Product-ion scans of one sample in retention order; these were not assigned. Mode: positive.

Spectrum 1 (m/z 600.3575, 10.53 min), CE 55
55.0551;3,
56.9656;9,
61.0801;3,
65.9103;2,
65.9646;2,
75.0650;2,
81.0707;4,
83.0612;2,
84.9604;21,
93.0705;3,
95.0862;3,
101.0603;3,
102.9707;4,
107.0859;3,
110.0717;21,
111.0445;5,
129.0550;3,
147.1170;2,
178.0779;77,
179.0859;100,
180.0893;10,
233.0373;2,
270.2433;3,
326.3065;2,
490.0487;2,
559.3303;4,
577.3411;5,
578.3466;2

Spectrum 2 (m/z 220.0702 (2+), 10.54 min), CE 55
56.9657;2,
65.9835;2,
81.0706;2,
93.0705;4,
95.0860;4,
107.0860;3,
121.1017;3,
130.0656;5,
131.0735;2,
132.0810;4,
144.0809;4,
165.0704;3,
178.0779;68,
179.0860;100,
180.0890;18,
183.0328;4,
188.0158;3,
192.0334;66,
193.0371;4,
194.0494;9,
201.0431;3,
203.1436;6,
206.5986;3,
210.0438;26,
212.0602;4,
233.0596;3,
259.0171;6,
272.9964;5

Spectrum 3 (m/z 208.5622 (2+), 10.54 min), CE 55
56.9656;9,
69.0707;2,
70.0659;3,
77.4837;2,
107.0496;7,
117.9600;8,
118.9676;2,
121.0651;2,
135.9702;2,
136.0072;2,
149.0598;2,
152.0624;6,
153.0701;27,
154.0178;12,
158.9859;2,
165.0702;6,
172.0283;15,
178.0779;34,
179.0858;61,
180.0810;2,
180.0892;7,
181.0649;100,
188.0239;2,
190.0390;5,
195.0441;3,
241.0539;2,
273.0433;2,
304.8745;2

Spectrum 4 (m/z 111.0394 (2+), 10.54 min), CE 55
52.2030;16,
52.6213;17,
61.8398;16,
65.2172;15,
70.9426;37,
71.4326;16,
71.5330;17,
74.1029;16,
74.6293;15,
75.4237;14,
88.0049;27,
96.5314;30,
105.0039;23,
106.4069;15,
114.8809;17,
119.2472;15,
133.5882;19,
203.0188;15,
203.0854;100,
209.5710;15

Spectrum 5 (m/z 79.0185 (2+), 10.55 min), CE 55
53.0395;93,
56.2924;62,
56.9657;89,
58.5408;60,
63.9986;78,
65.8768;60,
65.9392;65,
65.9636;62,
65.9789;69,
68.6147;61,
68.6292;60,
68.6312;51,
68.6767;59,
71.3870;58,
71.4327;64,
71.4442;53,
71.4598;54,
71.4854;55,
72.9380;100,
87.0353;55,
92.6197;66,
95.0498;78,
108.6508;59,
113.9640;55

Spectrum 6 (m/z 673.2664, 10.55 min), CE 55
70.0658;2,
114.0667;6,
178.0779;56,
179.0858;100,
180.0891;6

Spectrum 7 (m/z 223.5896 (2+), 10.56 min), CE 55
56.9656;14,
79.0549;5,
91.0549;4,
93.0704;13,
121.0651;5,
130.0653;49,
131.0687;4,
132.9590;3,
144.0811;4,
155.9750;8,
165.0551;5,
165.0704;6,
174.0807;3,
177.9568;6,
178.0779;64,
179.0858;100,
180.0890;12,
190.0714;5,
199.0717;3,
201.0875;5,
203.4811;9,
208.0820;3,
210.0616;4,
219.0979;7,
227.0228;3,
245.0775;9,
263.0881;4,
304.8721;6

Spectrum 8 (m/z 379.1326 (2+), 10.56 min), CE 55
56.9657;6,
60.3289;3,
63.3869;3,
63.3927;3,
63.4698;4,
68.5631;3,
68.6524;4,
71.3904;4,
77.5746;3,
134.3495;3,
144.0812;5,
171.1691;3,
178.0779;56,
179.0858;100,
180.0890;14,
190.0390;6,
192.0334;12,
193.5621;3,
194.0489;17,
195.1316;4,
208.0486;4,
210.0438;5,
211.9337;4,
212.0598;10,
223.4785;4,
238.0389;3,
241.0539;5,
273.0444;3

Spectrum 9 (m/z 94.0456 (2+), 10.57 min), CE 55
53.0395;48,
66.1107;25,
67.0550;61,
68.5959;28,
68.6028;24,
71.0298;88,
71.5265;25,
71.5359;29,
71.6307;21,
71.7179;26,
73.4331;24,
74.4318;22,
74.6710;31,
77.0393;32,
82.5377;40,
83.0363;28,
84.0385;25,
91.0016;37,
91.0548;88,
92.0583;27,
97.5749;22,
105.0450;31,
121.9579;29,
130.9585;100,
137.6819;23,
148.9691;92,
150.9659;42

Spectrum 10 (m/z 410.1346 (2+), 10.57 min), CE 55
62.7179;3,
65.7028;3,
77.3598;3,
79.0550;4,
81.0706;7,
93.0705;5,
95.0861;9,
107.0861;7,
109.1016;6,
119.0860;5,
121.1016;10,
123.1172;7,
130.0655;5,
131.0733;7,
132.0810;3,
133.1015;7,
147.1171;6,
165.0702;5,
175.1488;6,
178.0780;60,
179.0859;100,
180.0894;16,
187.1481;4,
188.0159;4,
231.0223;6,
232.0409;5,
233.0375;38,
603.8392;3

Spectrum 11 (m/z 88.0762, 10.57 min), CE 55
60.9286;1,
60.9758;1,
70.0659;1,
88.0763;100

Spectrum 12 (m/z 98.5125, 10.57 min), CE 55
56.9431;15,
56.9656;100,
57.9357;12,
58.9972;8,
59.0398;8,
72.9378;23,
81.0706;9,
89.9302;8

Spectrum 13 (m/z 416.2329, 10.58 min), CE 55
91.0547;2,
119.0858;17,
120.0891;3,
122.0842;2,
135.0917;2,
136.0996;1,
139.0866;1,
177.1387;18,
178.0778;47,
178.1420;1,
179.0856;100,
180.0889;8,
202.1529;1,
202.1642;6,
304.8657;3

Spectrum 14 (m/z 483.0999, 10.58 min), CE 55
69.0708;2,
95.0860;2,
130.0657;5,
144.0810;12,
161.8635;2,
165.0699;21,
178.0779;53,
179.0857;100,
180.0893;12,
184.0153;2,
215.0494;5,
217.0648;2,
233.0373;3,
239.0157;6,
241.0536;4,
251.9492;2,
253.0534;3,
255.0341;2,
261.0550;4,
268.9894;4,
271.0056;2,
272.2024;2,
273.0441;5,
304.8640;7,
304.8849;3,
358.3091;2,
386.8654;2,
428.7594;2

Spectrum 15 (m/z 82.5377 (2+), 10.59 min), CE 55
55.0551;20,
56.0503;9,
56.6173;3,
56.9656;100,
60.9583;4,
65.8395;3,
65.8483;5,
65.9380;3,
67.5106;22,
68.4107;3,
68.5399;4,
71.0298;21,
71.8558;3,
76.5159;19,
77.4541;3,
80.0351;11,
80.4772;4,
82.5377;4,
88.0238;8,
100.0248;11,
106.3467;3,
115.9917;4,
124.6832;4,
152.3665;4

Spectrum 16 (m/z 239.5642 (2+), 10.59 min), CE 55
56.9657;4,
67.0550;3,
69.0706;3,
89.0601;2,
95.0860;3,
130.0654;18,
131.0732;9,
132.0761;2,
132.0811;10,
144.0809;14,
165.0700;14,
167.0858;5,
178.0778;75,
179.0858;100,
180.0892;14,
188.0158;7,
192.0335;3,
204.0723;3,
204.0834;3,
220.0060;4,
258.0204;3,
259.0166;25,
260.0195;3,
272.9956;21,
277.0277;8,
282.0327;3,
291.0058;10,
304.8688;4

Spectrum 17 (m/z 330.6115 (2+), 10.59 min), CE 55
57.0708;11,
70.0660;8,
71.0863;6,
71.1640;4,
81.0705;4,
88.0765;16,
93.0705;4,
95.0861;5,
102.0919;5,
106.0867;10,
109.1016;5,
129.0184;5,
178.0779;60,
179.0859;100,
180.0893;18,
196.5316;5,
209.2843;6,
215.0499;9,
217.0651;5,
241.0540;10,
253.0533;5,
255.0331;7,
261.0548;4,
271.0645;4,
273.0437;9,
299.1898;9,
312.3266;10,
633.6797;4

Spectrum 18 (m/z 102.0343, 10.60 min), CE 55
54.0379;24,
55.0551;35,
58.0296;41,
59.0329;43,
62.9414;24,
70.0377;63,
78.9978;39,
83.0690;30,
87.0894;30,
89.0779;31,
95.0497;48,
97.0082;100

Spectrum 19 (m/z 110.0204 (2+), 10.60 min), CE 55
51.1817;31,
65.4994;39,
65.5264;42,
67.0550;100,
68.9529;65,
70.9830;38,
71.1245;49,
71.1306;36,
72.3621;31,
77.1225;32,
77.1480;29,
77.2514;34,
80.6798;36,
87.0046;38,
96.5313;42,
100.0249;33,
105.0036;76,
105.5368;37,
116.5089;34,
163.9828;46,
207.8002;74,
214.2934;34,
214.8298;31

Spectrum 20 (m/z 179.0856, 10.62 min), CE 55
177.0701;2,
179.0858;100

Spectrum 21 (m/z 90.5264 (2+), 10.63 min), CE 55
50.5095;5,
50.8904;5,
56.9656;10,
63.3865;5,
65.8628;5,
65.9474;6,
68.6125;5,
68.7847;5,
71.5802;5,
71.7908;6,
72.9379;22,
74.2404;5,
74.4641;5,
84.8252;6,
87.0046;24,
88.0049;12,
96.0099;8,
98.5123;11,
104.4443;5,
106.8493;6,
108.9589;7,
113.9641;100,
115.9646;26,
116.9724;10,
117.9598;12,
131.9743;25,
137.0196;5,
154.9904;8

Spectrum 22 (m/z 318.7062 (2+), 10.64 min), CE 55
56.9656;100,
67.0550;17,
69.0706;12,
79.0550;11,
81.0706;42,
93.0705;17,
95.0863;29,
97.9919;19,
105.0705;17,
107.0859;18,
109.1017;27,
116.0025;11,
119.0860;15,
121.1016;12,
123.1174;10,
133.1015;19,
145.0651;16,
147.1165;11,
159.1172;9,
171.1167;10,
178.0782;38,
179.0859;61,
203.1279;43,
219.1753;10,
230.1512;12,
239.1562;11,
241.0538;10,
304.8740;34

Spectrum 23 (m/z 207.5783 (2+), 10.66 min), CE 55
55.0550;2,
56.9656;17,
57.0707;3,
67.0551;2,
81.0706;2,
89.0604;3,
95.0861;2,
98.0606;2,
107.0495;4,
115.9645;11,
116.9723;4,
126.0228;4,
133.9751;3,
144.0334;9,
144.0809;1,
146.0877;1,
162.0440;1,
165.0700;1,
167.0497;1,
172.0282;9,
178.0779;46,
179.0858;100,
180.0890;14,
190.0389;42,
191.0423;2,
213.0551;6,
231.0658;1,
273.0442;2

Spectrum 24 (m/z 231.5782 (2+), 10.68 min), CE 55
56.9658;2,
84.9604;4,
144.0810;6,
174.1278;1,
178.0779;59,
179.0858;100,
180.0891;13,
185.0714;1,
188.0386;4,
192.0337;1,
197.0396;2,
204.0339;1,
204.9770;1,
204.9879;2,
206.0490;8,
215.0493;65,
216.0528;6,
217.0652;9,
220.0286;2,
224.0600;2,
229.0657;1,
234.0639;2,
235.0759;4,
241.0536;1,
256.0761;3,
261.0551;4,
273.0436;3,
304.8784;1

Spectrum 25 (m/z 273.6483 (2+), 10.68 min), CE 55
56.9656;16,
64.6890;6,
65.6311;6,
65.7864;7,
68.4911;6,
72.7629;6,
74.1938;6,
77.3018;7,
77.3484;7,
80.4184;6,
84.9603;10,
95.0859;7,
106.5517;6,
114.7833;6,
138.0915;6,
142.4884;6,
178.0777;61,
179.0858;100,
180.0892;11,
185.0710;19,
200.6370;7,
206.0829;6,
229.0659;7,
294.6588;6,
304.8610;13,
304.8821;25,
312.2210;38,
330.2328;9

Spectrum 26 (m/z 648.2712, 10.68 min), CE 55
55.0761;1,
72.0815;5,
74.0245;9,
80.8679;2,
96.8923;2,
96.9282;2,
100.0397;5,
116.0710;6,
178.0779;39,
179.0858;100,
180.0889;11,
208.2232;3,
254.9574;2,
338.9076;2,
382.7850;2,
438.7305;2,
464.7758;2,
534.8165;2,
573.2988;2,
641.8570;2

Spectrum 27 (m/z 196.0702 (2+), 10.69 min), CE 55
56.9656;17,
57.0707;35,
69.0343;4,
83.0498;8,
93.0706;4,
121.1015;4,
124.0884;4,
139.1119;100,
140.1153;13,
141.0702;7,
144.0334;6,
152.0623;20,
153.0701;41,
165.0703;11,
167.0857;42,
168.0888;16,
169.0651;6,
177.0702;9,
178.0783;18,
179.0734;4,
179.0858;24,
180.0891;4,
181.0887;6,
190.0388;11,
203.2719;4,
203.2836;8,
205.0768;5,
304.8771;8

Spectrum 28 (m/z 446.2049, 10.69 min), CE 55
60.9225;5,
66.0918;5,
77.0514;5,
91.0580;7,
178.0778;59,
179.0859;100,
180.0889;16,
203.2053;5,
224.1373;20,
267.0598;4,
304.8752;32

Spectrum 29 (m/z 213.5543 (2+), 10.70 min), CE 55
54.5448;6,
56.9656;39,
57.0706;9,
65.8750;7,
68.5372;7,
71.3244;8,
72.0815;6,
74.3051;6,
81.0704;12,
84.9603;36,
88.0762;15,
91.0548;8,
102.0919;6,
171.0801;25,
172.0060;6,
178.0779;100,
179.0861;100,
180.0890;20,
190.0393;10,
204.0332;18,
205.9916;15,
222.0439;58,
223.0479;7,
232.4945;6,
240.0547;11,
245.0600;6,
274.9782;6,
304.8734;13

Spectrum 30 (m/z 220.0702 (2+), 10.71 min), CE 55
56.9657;3,
91.0547;2,
93.0705;2,
119.0858;3,
121.0650;3,
121.1015;4,
133.1012;2,
163.0068;3,
165.0704;2,
174.0613;7,
178.0779;62,
179.0859;100,
180.0891;15,
181.0174;3,
183.0333;5,
184.0050;2,
192.0333;68,
192.0720;3,
193.0368;5,
194.0493;11,
197.0772;3,
201.0435;5,
203.1434;14,
204.1465;2,
206.7026;3,
210.0439;26,
212.0598;6,
233.0597;4

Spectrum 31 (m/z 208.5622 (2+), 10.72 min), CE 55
56.9656;18,
72.9604;2,
107.0496;2,
117.9598;3,
126.0229;3,
128.0387;2,
144.0333;5,
146.0490;7,
152.0624;2,
153.0700;7,
154.0177;3,
164.0596;1,
165.0704;2,
172.0282;6,
178.0779;46,
179.0858;100,
180.0890;17,
181.0649;34,
190.0388;19,
191.0424;2,
192.0545;15,
202.2918;5,
210.0649;5,
213.0549;3,
215.0707;2,
241.0540;2,
273.0443;2,
304.8657;3

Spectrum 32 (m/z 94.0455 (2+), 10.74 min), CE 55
50.7385;20,
53.0394;35,
54.7959;19,
55.0550;21,
59.3692;18,
65.9595;19,
66.0195;20,
67.0550;52,
68.6022;20,
68.6182;22,
68.6228;25,
68.6551;27,
71.0298;87,
71.4767;24,
71.5061;20,
74.5323;24,
77.0391;27,
77.6873;23,
90.6172;22,
91.0018;45,
91.0548;48,
105.0452;32,
112.9644;19,
121.9580;43,
130.9584;42,
148.9689;100,
150.9659;30,
171.5873;21

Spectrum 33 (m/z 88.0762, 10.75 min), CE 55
70.0659;1,
88.0763;100

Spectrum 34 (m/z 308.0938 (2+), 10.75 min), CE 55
56.9656;15,
57.0708;5,
61.1202;5,
68.7108;4,
68.7199;5,
71.0863;5,
71.5036;4,
71.5425;4,
77.8420;5,
81.0706;7,
84.0814;7,
92.9024;4,
95.0861;8,
145.0498;5,
147.9919;5,
178.0779;79,
179.0859;100,
180.0890;18,
187.0392;6,
190.0389;6,
202.1642;22,
202.1761;11,
215.0343;11,
233.0448;13,
304.8783;18,
327.1842;7,
350.2805;4,
423.3126;4

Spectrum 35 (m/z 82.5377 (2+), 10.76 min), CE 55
50.9944;4,
55.0551;17,
56.0503;47,
56.9656;100,
58.5054;4,
65.4096;4,
65.4444;3,
67.5106;20,
71.0299;18,
73.7642;4,
76.5159;11,
76.9348;4,
76.9546;4,
79.0185;7,
80.0351;6,
90.4286;3,
92.7359;4,
100.0249;13,
101.1969;3,
124.5859;4,
138.0783;4,
142.6429;3,
149.5258;4,
161.9631;3

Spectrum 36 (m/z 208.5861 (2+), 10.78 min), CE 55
56.9656;18,
57.0708;1,
72.9604;2,
107.0497;3,
117.9600;3,
126.0227;3,
128.0385;5,
144.0333;6,
146.0490;11,
149.0598;1,
152.0625;2,
153.0700;9,
154.0176;2,
164.0597;2,
165.0704;2,
166.0780;2,
169.0651;2,
172.0282;4,
174.0440;3,
178.0779;52,
179.0858;100,
180.0891;17,
181.0649;31,
190.0387;8,
192.0544;19,
215.0705;3,
241.0541;1,
273.0444;2

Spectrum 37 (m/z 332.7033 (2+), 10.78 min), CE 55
56.9657;63,
65.9942;12,
67.0551;11,
81.0707;33,
84.9604;100,
91.0549;24,
93.0705;19,
95.0862;31,
97.9921;13,
102.0557;11,
102.9709;24,
105.0705;14,
107.0861;25,
109.1017;23,
119.0859;19,
121.1014;10,
123.1172;11,
125.9866;15,
135.1176;15,
137.0599;11,
143.9971;24,
145.1013;14,
147.1167;11,
159.1174;15,
167.0131;12,
178.0786;29,
179.0861;59,
220.1336;11

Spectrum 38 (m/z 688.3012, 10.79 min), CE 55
70.0659;32,
84.0815;8,
114.0555;1,
129.1027;2,
130.0866;3,
178.0780;47,
179.0859;100,
180.0892;6,
304.8710;3,
347.9293;1,
352.3638;1,
429.4725;1,
491.9284;1

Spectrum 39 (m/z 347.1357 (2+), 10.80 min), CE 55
56.9657;6,
60.8830;4,
63.4933;4,
65.8612;4,
65.9845;4,
68.5858;5,
74.3440;4,
81.0944;4,
84.7358;4,
103.3762;4,
135.8098;4,
174.5083;4,
178.0780;76,
179.0859;100,
180.0892;17,
192.0329;8,
192.0539;4,
194.0491;15,
212.0597;11,
226.5067;4,
239.7659;4,
241.0539;7,
244.0180;4,
253.0543;5,
273.0437;7,
375.2743;5,
579.9731;4,
584.4363;4

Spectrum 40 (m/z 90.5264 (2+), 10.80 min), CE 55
52.9176;7,
56.7656;7,
62.2689;6,
62.8908;6,
65.0394;10,
65.7400;6,
65.7749;7,
66.0326;7,
68.5160;6,
70.4098;6,
72.0453;9,
72.8857;6,
72.9379;23,
74.7108;8,
79.0185;6,
79.8940;7,
87.0046;36,
93.1954;7,
97.0100;8,
112.5514;7,
113.9641;100,
115.9643;43,
116.9722;15,
117.9598;11,
131.9743;31,
133.9751;7,
154.9904;9,
169.8206;7

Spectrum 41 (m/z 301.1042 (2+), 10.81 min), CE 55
55.0551;3,
56.9657;10,
57.0707;6,
67.0551;3,
69.0706;4,
71.0863;4,
71.3039;3,
71.4234;3,
81.0705;4,
84.0814;4,
95.0863;5,
129.0340;3,
140.0386;4,
155.0132;3,
157.0651;6,
158.0491;10,
160.0289;4,
173.0237;4,
175.0760;3,
176.0600;3,
178.0780;71,
179.0859;100,
180.0892;12,
201.0551;19,
219.0294;4,
219.0654;11,
242.0814;4,
304.8753;15

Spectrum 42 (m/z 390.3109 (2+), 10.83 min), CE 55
57.0707;14,
58.0660;5,
62.0609;7,
67.0550;5,
71.0863;7,
73.0291;56,
79.0551;5,
81.0705;55,
83.0862;6,
84.0814;33,
90.0554;5,
95.0860;15,
102.0919;46,
123.1171;48,
124.1206;8,
130.0865;100,
131.0901;7,
149.0236;43,
178.0777;32,
179.0858;55,
180.0889;13,
192.0336;5,
193.9696;8,
194.0488;5,
212.0590;7,
311.2945;54,
312.2977;15,
368.3535;14

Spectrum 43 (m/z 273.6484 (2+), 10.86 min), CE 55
53.1958;5,
55.3743;6,
56.9657;16,
57.0708;7,
57.7841;5,
58.7811;6,
63.4870;7,
63.5351;6,
65.8974;6,
68.7011;6,
71.7913;6,
77.7555;5,
81.1246;6,
91.9744;6,
120.5186;6,
125.7789;5,
134.5003;6,
151.7446;5,
164.6750;6,
167.1167;6,
178.0780;68,
179.0859;100,
180.0894;16,
304.8619;18,
304.8832;19,
312.2213;49,
323.3815;5,
330.2344;8

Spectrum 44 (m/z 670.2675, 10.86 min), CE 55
65.0858;9,
65.9446;10,
67.0961;9,
81.0353;11,
86.0382;10,
153.8828;10,
163.1553;11,
178.0780;72,
178.9045;12,
179.0862;100,
244.8971;9,
304.8722;34,
319.1304;10,
535.3441;10,
630.7556;11

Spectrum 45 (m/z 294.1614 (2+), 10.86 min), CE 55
56.9656;10,
67.0550;2,
70.0659;2,
71.4548;2,
81.0706;2,
95.0498;2,
95.0861;2,
98.0604;1,
116.0712;5,
119.0862;1,
165.0701;3,
166.8396;1,
178.0780;45,
179.0858;100,
180.0891;11,
182.2278;1,
203.3919;2,
203.4030;6,
246.0189;1,
254.0238;1,
283.1935;1,
304.8657;3,
312.2209;39,
313.2250;5,
314.2282;1,
330.2317;8,
331.2336;1,
353.2478;3

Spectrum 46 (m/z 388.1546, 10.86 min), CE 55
92.9480;8,
162.1311;8,
178.0777;57,
179.0858;100,
180.0893;10,
225.2652;11,
263.1827;9,
304.8771;30

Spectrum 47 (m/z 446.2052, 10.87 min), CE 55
56.9657;7,
65.9028;9,
81.0264;9,
91.0578;19,
105.0337;9,
142.0616;8,
156.0506;8,
165.0910;15,
167.0550;8,
178.0778;69,
179.0861;100,
180.0894;13,
183.0307;7,
224.1373;31,
239.9574;8,
257.2274;9,
293.1500;8,
301.8319;7,
304.8790;42

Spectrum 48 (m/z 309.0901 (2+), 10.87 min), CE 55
52.2711;4,
56.9656;7,
60.5831;4,
63.3462;4,
63.3735;4,
65.8966;5,
67.0549;4,
71.4044;5,
77.5758;4,
81.0705;12,
105.4761;4,
107.0860;4,
125.9620;4,
167.6419;4,
178.0778;79,
179.0861;100,
180.0888;12,
193.0656;5,
202.1075;5,
203.9378;21,
215.0339;8,
233.0441;10,
274.9251;4,
304.8697;13,
323.1070;5,
335.2519;4,
421.4655;4,
577.7182;5

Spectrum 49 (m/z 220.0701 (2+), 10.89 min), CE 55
56.9656;4,
81.0705;2,
91.0547;1,
93.0704;2,
107.0859;2,
121.0652;2,
121.1015;2,
143.0730;2,
165.0229;2,
173.0833;1,
177.0702;1,
178.0778;57,
179.0858;100,
180.0891;14,
181.0175;2,
183.0329;6,
192.0333;72,
193.0371;6,
194.0489;11,
201.0435;4,
203.1432;7,
204.1467;1,
204.8988;1,
210.0439;28,
211.0477;3,
212.0597;7,
233.0602;7,
273.0446;2

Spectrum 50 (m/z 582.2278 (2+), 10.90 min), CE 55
84.0815;1,
140.0387;2,
142.0178;5,
155.0494;1,
157.0651;3,
158.0487;4,
160.0283;9,
173.0601;1,
175.0760;2,
177.0701;2,
178.0388;1,
178.0778;63,
179.0858;100,
180.0889;13,
183.0443;2,
184.0284;3,
189.8550;1,
201.0547;15,
202.0389;2,
219.0653;8,
224.0705;2,
227.0337;5,
242.0807;1,
245.0445;34,
246.0486;2,
263.0554;9,
268.0611;6,
327.1346;2

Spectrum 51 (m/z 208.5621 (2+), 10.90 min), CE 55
56.9656;20,
57.0707;7,
69.0707;4,
72.9604;4,
95.0859;5,
107.0495;7,
117.9598;9,
118.9677;4,
128.0383;4,
144.0331;6,
146.0489;8,
149.0596;3,
152.0621;6,
153.0701;26,
154.0177;4,
165.0699;6,
172.0283;9,
178.0778;64,
179.0859;100,
180.0891;15,
181.0648;87,
190.0390;5,
192.0331;4,
192.0545;15,
193.1225;4,
194.0728;5,
210.0651;5,
215.0703;3

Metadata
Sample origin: Bacteroides thetaiotaomicron
MS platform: Thermo Q-Exactive HF
Strain: ATCC 29148
Method: Fmoc-derivatization-LC-HRMS
Time: 24 h
Material: microbial cells
Treatment: 13C-labelled inulin tracer
This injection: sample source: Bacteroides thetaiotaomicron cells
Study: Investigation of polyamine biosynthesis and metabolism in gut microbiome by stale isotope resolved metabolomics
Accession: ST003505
